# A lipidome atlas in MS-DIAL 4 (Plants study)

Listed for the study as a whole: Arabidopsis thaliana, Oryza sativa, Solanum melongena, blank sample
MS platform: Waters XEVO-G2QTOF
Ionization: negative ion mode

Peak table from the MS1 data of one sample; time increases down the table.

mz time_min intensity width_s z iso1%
767.421 1.89 6.6e2 3 - -
449.271 1.89 5.9e2 2 - -
485.286 1.89 3.6e2 2 - -
618.304 1.89 3.6e2 3 - -
399.928 1.89 3.2e2 4 - -
159.977 1.89 3.0e2 3 - -
263.887 1.89 2.8e2 2 - -
136.052 1.91 4.6e2 2 - -
106.041 1.91 3.6e2 2 - -
137.008 1.91 3.3e2 2 - -
145.928 1.91 2.8e2 10 - -
197.807 1.91 4.7e2 3 - -
200.857 1.91 4.3e2 1 - -
160.842 1.91 3.2e2 2 - -
680.325 1.91 2.7e2 3 - -
297.871 1.91 2.7e2 2 - -
124.053 1.91 2.5e2 1 - -
144.885 1.92 2.8e2 3 - -
107.024 1.92 2.6e2 5 - -
197.810 1.92 4.7e2 3 - -
263.890 1.92 3.6e2 3 - -
353.082 1.92 3.5e2 4 - -
178.979 1.93 2.8e2 2 - -
259.818 1.93 4.1e2 4 - -
720.448 1.93 3.5e2 2 - -
605.354 1.93 2.6e2 2 - -
144.881 1.93 4.4e2 2 - -
315.838 1.93 3.1e2 1 - -
693.456 1.93 3.1e2 2 - -
322.719 1.93 2.4e2 4 - -
478.296 1.94 7.9e2 2 - -
663.266 1.94 2.8e2 4 - -
351.071 1.95 3.9e2 7 - -
142.884 1.95 3.4e2 3 - -
767.419 1.95 3.1e2 2 - -
485.278 1.95 3.0e2 3 - -
199.807 1.95 2.5e2 2 - -
116.928 1.95 3.4e2 5 - -
715.377 1.95 3.1e2 3 - -
223.842 1.95 2.6e2 6 - -
